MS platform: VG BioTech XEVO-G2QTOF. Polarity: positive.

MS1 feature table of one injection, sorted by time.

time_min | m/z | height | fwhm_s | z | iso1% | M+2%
6.09 | 156.992 | 1.4e2 | 5 | - | - | -
6.09 | 1083.024 | 1.3e2 | 5 | - | - | -
6.09 | 295.225 | 1.5e2 | 4 | - | - | -
6.09 | 165.124 | 1.2e2 | 2 | - | - | -
6.09 | 610.158 | 1.5e2 | 2 | - | - | -
6.10 | 153.126 | 2.6e2 | 2 | - | - | -
6.10 | 163.037 | 2.2e2 | 1 | - | - | -
6.10 | 102.033 | 1.5e2 | 4 | - | - | -
6.10 | 186.961 | 2.3e2 | 1 | - | - | -
6.10 | 624.207 | 2.6e2 | 2 | - | - | -
6.10 | 130.048 | 1.4e2 | 2 | - | - | -
6.11 | 143.038 | 2.5e2 | 6 | - | - | -
6.11 | 622.209 | 2.2e2 | 3 | - | - | -
6.11 | 169.123 | 1.6e2 | 3 | - | - | -
6.11 | 111.986 | 1.2e2 | 1 | - | - | -
6.11 | 151.036 | 1.2e2 | 2 | - | - | -
6.11 | 130.965 | 3.2e2 | 3 | - | - | -
6.11 | 947.405 | 2.4e2 | 1 | - | - | -
6.11 | 1083.030 | 1.9e2 | 1 | - | - | -
6.11 | 563.188 | 1.6e2 | 2 | - | - | -
6.11 | 449.109 | 1.4e2 | 2 | - | - | -
6.11 | 211.133 | 3.2e2 | 1 | - | - | -
6.11 | 777.361 | 1.8e2 | 1 | - | - | -
6.11 | 171.136 | 1.3e2 | 2 | - | - | -
6.11 | 90.506 | 2.2e2 | 2 | - | - | -
6.11 | 199.985 | 1.5e2 | 1 | - | - | -
6.12 | 1082.599 | 3.1e2 | 1 | - | - | -
6.12 | 163.040 | 2.1e2 | 1 | - | - | -
6.12 | 197.152 | 1.7e2 | 1 | - | - | -
6.12 | 224.167 | 1.6e2 | 3 | - | - | -
6.12 | 547.193 | 1.9e2 | 1 | - | - | -
6.13 | 94.045 | 1.7e2 | 1 | - | - | -
6.13 | 169.118 | 1.5e2 | 2 | - | - | -
6.13 | 509.180 | 1.4e2 | 2 | - | - | -
6.13 | 609.164 | 2.9e2 | 3 | - | - | -
6.13 | 1083.179 | 2.4e2 | 1 | - | - | -
6.13 | 143.039 | 2.3e2 | 3 | - | - | -
6.13 | 113.016 | 1.5e2 | 2 | - | - | -
6.13 | 142.124 | 1.3e2 | 2 | - | - | -
6.14 | 171.142 | 2.1e2 | 2 | - | - | -
6.14 | 1082.750 | 2.0e2 | 3 | - | - | -
6.14 | 611.185 | 1.4e2 | 1 | - | - | -
6.14 | 211.131 | 1.4e2 | 2 | - | - | -
6.15 | 401.365 | 1.8e2 | 1 | - | - | -
6.15 | 139.110 | 1.6e2 | 1 | - | - | -
6.15 | 634.315 | 1.5e2 | 2 | - | - | -
6.15 | 169.980 | 2.7e2 | 2 | - | - | -
6.15 | 188.959 | 2.1e2 | 1 | - | - | -
6.15 | 149.933 | 1.5e2 | 1 | - | - | -
6.15 | 497.218 | 1.3e2 | 3 | - | - | -
6.15 | 169.123 | 2.0e2 | 1 | - | - | -
6.15 | 560.291 | 1.6e2 | 1 | - | - | -
6.15 | 624.213 | 1.5e2 | 3 | - | - | -
6.15 | 148.060 | 1.4e2 | 1 | - | - | -
6.16 | 184.984 | 2.0e2 | 4 | - | - | -
6.16 | 127.037 | 1.2e2 | 1 | - | - | -
6.16 | 553.191 | 1.3e2 | 2 | - | - | -
6.16 | 253.139 | 1.2e2 | 2 | - | - | -
6.16 | 449.108 | 1.3e2 | 2 | - | - | -
6.17 | 90.508 | 1.9e2 | 3 | - | - | -
6.17 | 515.227 | 1.7e2 | 3 | - | - | -
6.17 | 186.959 | 1.7e2 | 1 | - | - | -
6.17 | 153.125 | 1.7e2 | 2 | - | - | -
6.17 | 209.154 | 1.3e2 | 2 | - | - | -
6.17 | 1082.593 | 1.9e2 | 3 | - | - | -
6.17 | 128.952 | 1.9e2 | 3 | - | - | -
6.17 | 1263.192 | 1.8e2 | 2 | - | - | -
6.17 | 532.251 | 1.7e2 | 4 | - | - | -
6.17 | 148.059 | 1.5e2 | 1 | - | - | -
6.17 | 102.012 | 1.4e2 | 2 | - | - | -
6.17 | 143.034 | 1.2e2 | 2 | - | - | -
6.18 | 128.947 | 1.5e2 | 3 | - | - | -
6.18 | 169.085 | 1.4e2 | 3 | - | - | -
6.18 | 112.519 | 1.3e2 | 8 | - | - | -
6.18 | 623.195 | 3.1e2 | 1 | - | - | -
6.18 | 169.975 | 2.6e2 | 2 | - | - | -
6.18 | 197.152 | 1.4e2 | 1 | - | - | -
6.19 | 149.929 | 2.1e2 | 2 | - | - | -
6.19 | 186.956 | 2.3e2 | 5 | - | - | -
6.19 | 186.979 | 1.2e2 | 2 | - | - | -
6.20 | 295.224 | 1.8e2 | 1 | - | - | -
6.20 | 110.019 | 3.6e2 | 5 | - | - | -
6.20 | 190.957 | 2.1e2 | 5 | - | - | -
6.20 | 188.954 | 1.8e2 | 3 | - | - | -
6.20 | 1082.767 | 1.6e2 | 3 | - | - | -
6.21 | 153.128 | 2.2e2 | 5 | - | - | -
6.21 | 102.012 | 1.9e2 | 5 | - | - | -
6.21 | 1082.904 | 1.4e2 | 3 | - | - | -
6.21 | 1082.458 | 2.5e2 | 3 | - | - | -
6.21 | 171.138 | 2.0e2 | 2 | - | - | -
6.21 | 154.992 | 1.4e2 | 6 | - | - | -
6.21 | 449.108 | 1.3e2 | 2 | - | - | -
6.24 | 128.951 | 3.1e2 | 3 | - | - | -
6.24 | 133.103 | 1.7e2 | 4 | - | - | -
6.24 | 184.981 | 2.7e2 | 3 | - | - | -
6.24 | 147.931 | 1.9e2 | 5 | - | - | -
6.24 | 156.988 | 1.4e2 | 6 | - | - | -
6.25 | 139.987 | 2.8e2 | 6 | - | - | -
6.25 | 639.185 | 1.4e2 | 4 | - | - | -
6.25 | 169.980 | 2.9e2 | 1 | - | - | -
